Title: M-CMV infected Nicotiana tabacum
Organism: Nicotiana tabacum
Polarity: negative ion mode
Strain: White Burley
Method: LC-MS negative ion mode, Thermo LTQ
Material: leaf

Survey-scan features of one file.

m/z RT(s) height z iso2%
837.4 237 1.2e3 - -
826.5 237 7.7e2 - -
390.2 237 7.5e2 - -
600.8 237 7.3e2 - -
490.5 237 6.8e2 - -
400.5 238 8.7e2 - -
386.4 238 8.2e2 - -
393.2 238 8.1e2 - -
460.8 238 6.8e2 - -
300.4 238 1.2e3 - -
612.4 238 9.2e2 - -
418.2 238 7.0e2 - -
286.4 239 9.6e2 - -
517.1 239 9.6e2 - -
493.4 239 8.6e2 - -
599.7 239 7.1e2 - -
536.4 239 7.3e2 - -
739.4 239 7.1e2 1 -
409.3 240 1.9e3 - -
841.5 240 1.7e3 1 -
369.3 240 1.6e3 - -
469.3 240 1.2e3 - -
863.4 240 1.1e3 1 -
328.4 240 9.1e2 - -
374.8 240 7.1e2 - -
805.4 240 4.2e3 1 -
849.5 240 2.9e3 1 -
489.4 240 1.3e3 - -
298.2 240 9.2e2 - -
473.4 240 8.1e2 - -
265.1 241 4.9e3 1 -
272.9 241 1.3e3 - -
470.4 241 1.2e3 - -
217.1 241 1.0e3 - -
394.2 241 8.0e2 - -
576.3 241 7.0e2 - -
310.1 241 2.3e3 - -
634.5 241 1.3e3 - -
312.2 241 1.0e3 - -
259.0 241 1.0e3 - -
387.2 241 9.1e2 - -
291.1 241 8.7e2 - -
655.4 242 1.0e3 1 -
317.4 242 9.6e2 - -
433.0 242 8.8e2 - -
422.6 242 7.8e2 - -
596.6 242 7.5e2 - -
474.4 242 4.0e3 1 -
451.4 242 1.4e3 - -
391.3 242 1.3e3 - -
407.1 242 9.9e2 - -
535.3 242 8.9e2 - -
455.1 242 8.7e2 - -
393.4 242 8.6e2 - -
824.4 242 7.0e2 - -
498.9 242 6.8e2 - -
673.4 243 3.3e3 1 17
111.1 243 2.1e3 - -
406.3 243 9.6e2 - -
477.2 243 9.1e2 - -
623.3 243 7.6e2 - -
559.3 243 7.2e2 - -
395.2 243 2.3e3 1 29
491.4 243 2.1e3 1 -
837.4 243 1.3e3 - -
578.3 243 1.1e3 - -
431.2 243 8.1e2 - -
517.4 244 1.6e3 1 -
564.4 244 1.5e3 1 -
237.1 244 1.3e3 - -
312.6 244 1.0e3 - -
370.5 244 9.6e2 - -
366.2 244 9.3e2 - -
635.5 244 8.6e2 - -
367.1 244 7.5e2 - -
519.4 244 7.1e2 - -
658.6 244 6.8e2 - -
471.4 244 8.6e2 - -
410.4 244 7.0e2 - -
238.4 244 6.9e2 - -
553.0 244 6.9e2 - -
515.6 244 6.9e2 - -
265.1 245 2.7e3 1 -
326.2 245 1.4e3 - -
356.6 245 1.3e3 - -
303.1 245 9.4e2 - -
537.4 245 7.8e2 - -
416.4 245 6.8e2 - -
323.2 245 1.7e3 - -
357.0 245 1.6e3 1 -
618.5 245 9.3e2 - -
348.3 245 8.2e2 - -
541.2 245 8.1e2 - -
324.5 245 7.8e2 - -
722.9 245 7.0e2 - -
106.3 246 3.2e3 - -
282.1 246 2.7e3 - -
250.9 246 2.5e3 - -
220.1 246 1.8e3 - -
715.1 246 1.2e3 1 -
